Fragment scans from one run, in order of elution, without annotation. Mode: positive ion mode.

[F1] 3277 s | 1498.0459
718.762: I = 14
731.765: I = 28
732.663: I = 79
749.706: I = 20
766.632: I = 100
767.662: I = 29
780.638: I = 31
792.666: I = 16
949.727: I = 48
950.752: I = 43

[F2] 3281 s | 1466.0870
718.591: I = 35
719.682: I = 61
720.608: I = 38
732.705: I = 100
734.664: I = 90
746.610: I = 34
747.825: I = 42
748.690: I = 44
917.607: I = 59
918.614: I = 67

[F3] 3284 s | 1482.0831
716.620: I = 75
734.788: I = 40
735.766: I = 67
736.693: I = 32
740.767: I = 20
746.707: I = 41
747.719: I = 34
748.742: I = 52
764.662: I = 22
766.638: I = 100

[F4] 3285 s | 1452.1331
717.839: I = 6
718.649: I = 100
719.604: I = 5
732.684: I = 11
734.601: I = 66
735.615: I = 5
748.618: I = 14
901.732: I = 3
917.643: I = 9
1393.073: I = 4

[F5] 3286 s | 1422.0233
184.073: I = 100
266.283: I = 6
279.268: I = 4
311.257: I = 18
364.261: I = 11
385.273: I = 36

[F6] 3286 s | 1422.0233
364.245: I = 26
385.270: I = 13
533.555: I = 3
607.508: I = 7
674.525: I = 17
748.553: I = 100
896.761: I = 9
970.800: I = 9

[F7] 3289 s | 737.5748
184.073: I = 100
185.077: I = 36
186.078: I = 27
187.081: I = 3

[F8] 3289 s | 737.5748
183.994: I = 100
184.966: I = 38
185.985: I = 26
186.980: I = 3

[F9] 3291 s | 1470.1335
98.984: I = 4
125.000: I = 11
184.073: I = 100
185.077: I = 13

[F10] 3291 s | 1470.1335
734.748: I = 66
735.710: I = 100
736.672: I = 53
748.704: I = 8
749.745: I = 15
750.734: I = 8
917.717: I = 3
918.747: I = 6
919.720: I = 4
1411.201: I = 6

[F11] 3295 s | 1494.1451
734.638: I = 89
735.570: I = 11
748.625: I = 14
760.623: I = 100
761.601: I = 12
774.640: I = 14
917.635: I = 6
943.667: I = 6
1435.059: I = 5

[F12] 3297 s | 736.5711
184.073: I = 100
185.077: I = 26
186.077: I = 10

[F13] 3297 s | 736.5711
184.029: I = 100
185.013: I = 30
186.033: I = 12
378.416: I = 4

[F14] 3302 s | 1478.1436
718.661: I = 100
719.677: I = 86
732.696: I = 10
733.686: I = 12
744.687: I = 16
745.696: I = 14
760.664: I = 61
761.696: I = 64
774.710: I = 12
775.780: I = 14

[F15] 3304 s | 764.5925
125.000: I = 8
184.073: I = 100
185.077: I = 44
186.077: I = 43
187.081: I = 9

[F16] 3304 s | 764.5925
183.998: I = 100
184.998: I = 53
185.983: I = 52
186.980: I = 12
705.584: I = 12

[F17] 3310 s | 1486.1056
718.642: I = 34
726.609: I = 21
732.656: I = 33
742.604: I = 18
744.699: I = 100
756.645: I = 15
768.714: I = 16
770.661: I = 14
782.691: I = 37
795.810: I = 15

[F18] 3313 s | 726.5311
361.301: I = 23
362.324: I = 35
363.353: I = 14
364.302: I = 89
365.289: I = 100
366.291: I = 32
601.591: I = 10
707.599: I = 29
708.615: I = 23

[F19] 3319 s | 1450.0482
361.344: I = 11
364.272: I = 27
365.331: I = 20
583.541: I = 8
584.595: I = 10
724.583: I = 69
725.609: I = 100
726.601: I = 54
947.873: I = 19
948.832: I = 17

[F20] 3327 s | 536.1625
147.066: I = 22
149.045: I = 58
221.085: I = 16
281.051: I = 100
282.052: I = 9
299.062: I = 60
326.966: I = 22
341.018: I = 13
344.977: I = 25
415.037: I = 11

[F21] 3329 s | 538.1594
147.066: I = 26
149.045: I = 73
281.051: I = 88
282.052: I = 43
283.048: I = 100
299.061: I = 52
300.062: I = 26
301.059: I = 60
343.016: I = 19
417.034: I = 88

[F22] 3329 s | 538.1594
281.087: I = 10
282.077: I = 5
283.103: I = 14
505.151: I = 47
521.160: I = 100

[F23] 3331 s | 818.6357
183.980: I = 100
552.492: I = 5
605.773: I = 5
632.734: I = 3
633.658: I = 23
635.725: I = 3
677.621: I = 28
758.595: I = 5
759.606: I = 31
760.673: I = 53

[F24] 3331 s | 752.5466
361.273: I = 13
362.277: I = 22
363.280: I = 13
364.261: I = 14
365.264: I = 17
366.266: I = 7
387.289: I = 50
388.293: I = 100
389.295: I = 71
693.484: I = 8

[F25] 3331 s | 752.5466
364.301: I = 72
365.309: I = 100
366.285: I = 54
387.327: I = 25
388.304: I = 52
389.320: I = 40
390.311: I = 32
391.313: I = 43
392.334: I = 26
734.639: I = 52

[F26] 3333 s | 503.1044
147.066: I = 37
149.045: I = 96
221.084: I = 28
281.051: I = 100
299.061: I = 58
326.965: I = 34
341.017: I = 25
344.976: I = 36
359.028: I = 15
415.036: I = 54

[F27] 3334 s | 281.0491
248.988: I = 3
265.020: I = 32
266.999: I = 6
281.051: I = 100

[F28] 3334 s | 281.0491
149.149: I = 5
156.178: I = 7
165.150: I = 5
166.036: I = 5
245.189: I = 28
246.275: I = 14
263.297: I = 100
264.328: I = 48
265.171: I = 16
267.021: I = 16

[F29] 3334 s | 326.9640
133.084: I = 8
137.162: I = 9
239.260: I = 18
251.062: I = 100
265.998: I = 22
267.016: I = 29
285.007: I = 8
299.290: I = 14
308.367: I = 25
309.313: I = 41

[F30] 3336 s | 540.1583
149.045: I = 50
151.041: I = 32
281.051: I = 29
282.051: I = 29
283.048: I = 100
284.048: I = 34
285.046: I = 37
301.059: I = 62
303.056: I = 29
419.032: I = 71

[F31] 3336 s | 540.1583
281.051: I = 4
282.063: I = 4
283.055: I = 12
284.065: I = 4
285.055: I = 5
506.359: I = 3
507.188: I = 42
523.161: I = 100

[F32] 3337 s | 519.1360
147.065: I = 23
149.045: I = 63
221.084: I = 12
223.063: I = 7
281.051: I = 100
299.061: I = 59
326.966: I = 19
341.018: I = 17
344.976: I = 22
415.036: I = 26

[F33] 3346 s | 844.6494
184.033: I = 7
659.762: I = 14
784.547: I = 10
785.616: I = 52
786.678: I = 100
787.300: I = 4

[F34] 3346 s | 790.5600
146.982: I = 4
184.073: I = 100
185.077: I = 35
186.078: I = 36
187.081: I = 7
607.504: I = 3
731.499: I = 12

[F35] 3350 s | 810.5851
146.982: I = 100
147.985: I = 7
184.073: I = 71
604.538: I = 38
605.541: I = 17
625.517: I = 12
626.519: I = 70
627.523: I = 31
750.512: I = 19
751.516: I = 10

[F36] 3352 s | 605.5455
134.999: I = 9
137.023: I = 6
247.189: I = 22
249.211: I = 10
265.208: I = 100
267.206: I = 40
321.304: I = 13
341.310: I = 10
531.499: I = 21
587.576: I = 16

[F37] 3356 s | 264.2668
81.032: I = 24
82.085: I = 81
95.070: I = 46
109.111: I = 35
121.109: I = 23
135.081: I = 23
149.144: I = 25
208.105: I = 19
245.240: I = 23
246.307: I = 100

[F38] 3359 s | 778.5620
387.350: I = 22
388.356: I = 39
389.367: I = 27
390.338: I = 67
391.341: I = 100
392.347: I = 52
637.811: I = 3
719.561: I = 25
759.732: I = 5
760.696: I = 38

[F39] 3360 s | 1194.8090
563.323: I = 25
619.385: I = 29
675.474: I = 52
729.378: I = 76
731.535: I = 75
784.765: I = 28
785.468: I = 100
840.875: I = 34
841.496: I = 89
897.358: I = 60

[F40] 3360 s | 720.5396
184.073: I = 100
185.077: I = 13
186.078: I = 3
577.518: I = 4
578.520: I = 5
579.525: I = 45

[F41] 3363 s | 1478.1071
692.744: I = 19
693.716: I = 19
718.587: I = 100
719.691: I = 83
732.741: I = 18
760.629: I = 69
761.627: I = 65
774.772: I = 13
786.805: I = 12
787.796: I = 35

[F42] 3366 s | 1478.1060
692.725: I = 19
717.913: I = 7
718.700: I = 100
732.782: I = 17
746.704: I = 8
760.671: I = 86
774.654: I = 17
786.823: I = 22
943.865: I = 11
1478.100: I = 28

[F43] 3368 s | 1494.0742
732.672: I = 37
733.655: I = 61
734.642: I = 94
748.688: I = 11
760.630: I = 100
761.677: I = 44
762.765: I = 25
774.776: I = 14
776.700: I = 14
1435.234: I = 11

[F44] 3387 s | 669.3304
277.249: I = 13
295.240: I = 100
339.967: I = 37
651.171: I = 7
652.256: I = 83

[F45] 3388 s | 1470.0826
364.240: I = 9
585.670: I = 5
603.606: I = 100
726.647: I = 36
743.888: I = 4
744.524: I = 68
966.894: I = 16

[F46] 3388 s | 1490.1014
603.593: I = 57
604.562: I = 100
605.549: I = 42
718.770: I = 4
732.678: I = 7
744.611: I = 41
745.606: I = 69
746.602: I = 38
758.696: I = 4
771.689: I = 4

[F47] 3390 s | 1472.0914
364.319: I = 26
603.656: I = 87
604.637: I = 100
605.611: I = 38
726.826: I = 27
727.672: I = 52
728.775: I = 26
744.680: I = 35
745.668: I = 72
746.788: I = 35

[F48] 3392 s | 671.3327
278.326: I = 5
295.327: I = 68
296.348: I = 24
297.284: I = 35
340.051: I = 15
341.161: I = 11
342.111: I = 23
652.156: I = 5
653.158: I = 6
654.303: I = 100

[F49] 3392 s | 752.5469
360.289: I = 30
361.305: I = 22
364.265: I = 35
365.277: I = 47
366.292: I = 23
392.338: I = 72
393.337: I = 100
394.320: I = 58
611.605: I = 56
734.643: I = 56

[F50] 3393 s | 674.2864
296.299: I = 3
297.307: I = 4
298.315: I = 3
311.242: I = 22
336.249: I = 3
362.245: I = 6
364.269: I = 100
655.762: I = 10
656.591: I = 39
657.584: I = 9

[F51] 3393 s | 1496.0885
603.635: I = 100
604.625: I = 78
628.754: I = 62
735.684: I = 88
745.617: I = 61
746.688: I = 81
748.635: I = 67
750.607: I = 78
751.672: I = 65
762.732: I = 66

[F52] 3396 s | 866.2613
184.073: I = 100
185.076: I = 19
186.079: I = 11
237.078: I = 26
281.050: I = 19
341.018: I = 14
355.070: I = 30
356.069: I = 23
357.069: I = 24
359.031: I = 11

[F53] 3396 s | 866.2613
355.100: I = 54
356.113: I = 32
357.126: I = 49
429.140: I = 12
431.226: I = 12
447.155: I = 11
505.176: I = 17
579.162: I = 15
817.143: I = 100
831.293: I = 32

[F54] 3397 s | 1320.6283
755.695: I = 60
776.896: I = 40
788.177: I = 22
814.405: I = 51
952.968: I = 26
1048.505: I = 25
1189.527: I = 25
1225.901: I = 21
1279.034: I = 30
1303.471: I = 100

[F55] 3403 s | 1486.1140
577.677: I = 11
627.628: I = 16
628.687: I = 12
718.652: I = 35
719.689: I = 43
732.704: I = 18
768.631: I = 100
769.699: I = 73
782.705: I = 8
783.681: I = 9

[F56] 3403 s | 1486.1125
577.669: I = 7
627.641: I = 12
718.648: I = 61
732.807: I = 13
768.650: I = 100
782.805: I = 7
901.744: I = 5
951.723: I = 6
1427.263: I = 4

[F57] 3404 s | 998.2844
281.062: I = 23
341.044: I = 23
355.105: I = 53
371.164: I = 30
429.103: I = 89
445.111: I = 29
503.101: I = 56
637.619: I = 16
961.897: I = 21
963.176: I = 100

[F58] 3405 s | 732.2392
163.060: I = 4
184.073: I = 61
237.079: I = 100
238.080: I = 28
239.076: I = 33
311.098: I = 5

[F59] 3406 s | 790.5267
184.059: I = 7
605.684: I = 90
649.655: I = 95
667.658: I = 7
731.614: I = 4
747.564: I = 100

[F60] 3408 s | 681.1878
146.982: I = 49
149.045: I = 10
163.060: I = 28
221.084: I = 9
225.042: I = 6
237.079: I = 100
279.268: I = 21
281.051: I = 14
299.061: I = 8
355.069: I = 5

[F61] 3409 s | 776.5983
183.999: I = 100
185.008: I = 26
186.059: I = 8
364.285: I = 7
387.335: I = 27
390.291: I = 89
416.327: I = 5
418.336: I = 19
591.589: I = 6
758.579: I = 12

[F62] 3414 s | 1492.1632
718.703: I = 86
732.713: I = 13
744.740: I = 4
745.770: I = 3
748.756: I = 4
774.737: I = 100
788.739: I = 16
901.727: I = 5
957.773: I = 10
1433.203: I = 6

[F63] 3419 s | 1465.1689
720.684: I = 100
721.624: I = 92
734.723: I = 11
735.659: I = 11
744.660: I = 65
745.648: I = 67
746.657: I = 10
758.650: I = 12
759.669: I = 13
928.714: I = 10

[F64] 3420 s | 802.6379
184.012: I = 100
185.032: I = 19
186.000: I = 5
390.325: I = 34
413.428: I = 12
416.347: I = 11
442.476: I = 3
603.630: I = 5
744.810: I = 3
784.690: I = 6

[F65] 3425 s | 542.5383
257.267: I = 5
266.284: I = 8
267.287: I = 11
284.294: I = 11
285.298: I = 20
286.301: I = 9
303.308: I = 6
506.519: I = 6
523.527: I = 18
524.530: I = 100

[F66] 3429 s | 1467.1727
720.730: I = 91
721.689: I = 100
722.660: I = 44
723.670: I = 18
735.691: I = 15
745.736: I = 30
746.716: I = 96
747.679: I = 77
760.718: I = 16
761.692: I = 15

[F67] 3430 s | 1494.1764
720.718: I = 100
734.760: I = 12
746.761: I = 47
747.728: I = 66
748.712: I = 47
749.703: I = 11
761.758: I = 10
774.698: I = 71
788.743: I = 17
957.742: I = 11

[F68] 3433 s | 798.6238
184.058: I = 100
185.034: I = 18
614.649: I = 9
737.700: I = 5
738.657: I = 50
739.637: I = 16
755.635: I = 5

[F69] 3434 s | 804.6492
120.966: I = 11
178.024: I = 9
184.073: I = 96
185.077: I = 27
186.078: I = 22
341.305: I = 9
605.550: I = 8
627.534: I = 24
649.517: I = 100
747.493: I = 15

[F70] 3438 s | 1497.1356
98.983: I = 6
125.000: I = 12
184.073: I = 100
185.077: I = 23
186.078: I = 19
198.087: I = 7
323.213: I = 5
557.210: I = 5
676.581: I = 5
1393.287: I = 5

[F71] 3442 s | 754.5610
364.265: I = 80
365.267: I = 100
366.244: I = 46
389.288: I = 23
390.318: I = 54
391.318: I = 39
613.599: I = 22
695.533: I = 20
711.528: I = 38
736.612: I = 38

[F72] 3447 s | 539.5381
254.306: I = 6
281.343: I = 57
282.344: I = 100
283.321: I = 49
299.339: I = 17
300.330: I = 28
301.343: I = 10
310.386: I = 7
520.640: I = 8
521.649: I = 12

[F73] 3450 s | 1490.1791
744.700: I = 64
745.830: I = 4
746.706: I = 100
758.695: I = 12
760.713: I = 10
927.783: I = 7
929.693: I = 5
1431.288: I = 4

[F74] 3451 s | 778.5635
385.341: I = 22
386.317: I = 36
387.334: I = 20
389.350: I = 27
390.307: I = 66
392.346: I = 83
393.336: I = 100
394.330: I = 45
759.652: I = 20
760.650: I = 41

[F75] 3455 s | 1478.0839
385.333: I = 6
392.293: I = 16
635.638: I = 5
702.567: I = 10
732.580: I = 55
746.587: I = 100
760.735: I = 17
776.610: I = 54
915.737: I = 7
998.927: I = 6

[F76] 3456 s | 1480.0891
720.678: I = 27
732.665: I = 12
733.649: I = 34
734.688: I = 71
746.642: I = 100
747.703: I = 53
748.644: I = 37
760.640: I = 24
761.581: I = 13
917.788: I = 12

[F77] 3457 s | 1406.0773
339.309: I = 17
364.289: I = 41
365.302: I = 25
561.724: I = 12
562.651: I = 15
702.648: I = 65
703.665: I = 100
704.651: I = 50
925.951: I = 24
926.876: I = 29

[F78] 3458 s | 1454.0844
364.227: I = 27
389.300: I = 14
390.283: I = 3
561.512: I = 5
611.540: I = 10
702.573: I = 27
734.615: I = 4
752.512: I = 100
924.723: I = 12
974.745: I = 13

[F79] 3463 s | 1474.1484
630.971: I = 34
632.548: I = 39
747.724: I = 22
771.631: I = 100
772.703: I = 75
773.877: I = 32
838.773: I = 22
1320.104: I = 23
1332.343: I = 21
1474.136: I = 22

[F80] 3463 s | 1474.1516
629.742: I = 62
630.616: I = 61
631.633: I = 100
702.592: I = 29
704.652: I = 20
771.178: I = 57
771.813: I = 85
772.745: I = 39
928.219: I = 23
1456.313: I = 30

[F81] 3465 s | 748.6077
184.017: I = 100
184.989: I = 29
185.987: I = 10

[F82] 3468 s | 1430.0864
339.299: I = 20
364.270: I = 20
390.292: I = 38
561.574: I = 10
587.607: I = 15
702.587: I = 61
710.663: I = 5
728.015: I = 13
728.658: I = 100
950.812: I = 48

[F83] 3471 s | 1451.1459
364.363: I = 6
365.372: I = 4
605.683: I = 7
703.708: I = 6
746.690: I = 58
747.726: I = 88
748.711: I = 100
749.700: I = 49
929.887: I = 5
971.955: I = 6

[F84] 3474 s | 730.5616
339.307: I = 14
340.269: I = 23
341.282: I = 13
390.293: I = 64
391.276: I = 100
392.270: I = 62
712.614: I = 28

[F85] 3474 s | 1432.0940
390.305: I = 44
391.287: I = 30
702.596: I = 34
703.634: I = 55
704.633: I = 47
728.625: I = 67
729.645: I = 100
730.642: I = 53
951.892: I = 36
952.865: I = 43

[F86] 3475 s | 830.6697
183.950: I = 38
631.578: I = 64
645.623: I = 100
668.824: I = 15
689.577: I = 12
743.102: I = 11
771.652: I = 79
772.688: I = 33
812.677: I = 27
830.670: I = 36

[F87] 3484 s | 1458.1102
390.261: I = 46
391.287: I = 29
564.662: I = 15
588.631: I = 14
728.575: I = 72
729.635: I = 100
730.601: I = 60
753.625: I = 20
977.904: I = 30
978.865: I = 26

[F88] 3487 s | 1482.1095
720.689: I = 100
729.948: I = 25
734.662: I = 48
735.773: I = 42
736.722: I = 55
746.773: I = 53
747.719: I = 38
748.708: I = 25
753.926: I = 34
762.783: I = 85

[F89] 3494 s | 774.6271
184.004: I = 50
185.009: I = 8
414.295: I = 9
481.244: I = 5
633.608: I = 16
651.582: I = 8
731.547: I = 100

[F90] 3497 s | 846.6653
184.028: I = 19
661.711: I = 24
705.774: I = 8
786.726: I = 12
787.674: I = 76
788.716: I = 100
789.370: I = 5

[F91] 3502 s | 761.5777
184.024: I = 100
185.012: I = 8
294.295: I = 33
295.295: I = 8
296.316: I = 3

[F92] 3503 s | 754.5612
361.278: I = 14
362.284: I = 27
363.283: I = 18
390.283: I = 8
392.310: I = 68
393.316: I = 100
394.305: I = 58
613.584: I = 38
695.536: I = 4
736.620: I = 31

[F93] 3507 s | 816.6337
184.022: I = 100
185.003: I = 28
185.994: I = 9
369.254: I = 3
757.552: I = 11
773.591: I = 8

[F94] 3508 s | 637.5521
289.271: I = 6
305.301: I = 7
307.304: I = 100
311.356: I = 7
333.348: I = 3
581.318: I = 23
619.614: I = 28

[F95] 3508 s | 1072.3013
281.012: I = 27
340.972: I = 20
355.043: I = 100
371.077: I = 12
429.032: I = 52
445.191: I = 25
503.123: I = 41
577.130: I = 18
1036.813: I = 28
1037.427: I = 54

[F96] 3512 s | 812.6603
146.982: I = 72
147.985: I = 5
184.073: I = 100
185.077: I = 8
207.998: I = 5
605.550: I = 5
606.553: I = 19
607.556: I = 14
628.534: I = 21
629.538: I = 15

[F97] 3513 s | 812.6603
184.034: I = 6
628.667: I = 16
629.649: I = 5
752.023: I = 18
752.679: I = 100
753.508: I = 24

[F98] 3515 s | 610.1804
149.045: I = 14
221.084: I = 32
239.095: I = 8
266.999: I = 12
281.051: I = 20
285.010: I = 20
299.062: I = 13
355.070: I = 100
400.984: I = 16
415.037: I = 11

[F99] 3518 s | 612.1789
149.045: I = 22
221.084: I = 38
223.080: I = 13
281.051: I = 18
283.048: I = 13
285.009: I = 19
355.069: I = 69
356.070: I = 46
357.067: I = 100
402.982: I = 18

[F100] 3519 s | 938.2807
149.044: I = 13
237.079: I = 65
266.999: I = 20
281.051: I = 35
285.009: I = 28
299.061: I = 22
341.017: I = 51
355.069: I = 100
359.028: I = 32
568.601: I = 15

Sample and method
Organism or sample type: Homo sapiens
Instrument: LTQ Orbitrap Velos
Study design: Human Calu-3 2B4 lung cells were mock-treated or infected with MERS-CoV variants (icMERS, RFP-reporter, and deletion mutants delta16, delta35, delta4b) and sampled over a time course. Lipid extracts were analysed to study the host lipidome response to infection.
Method: lipidomics, positive mode
Time: 18 hours
Treatment: MERS-CoV delta16 mutant infection
Material: Calu-3 2B4 cells
Data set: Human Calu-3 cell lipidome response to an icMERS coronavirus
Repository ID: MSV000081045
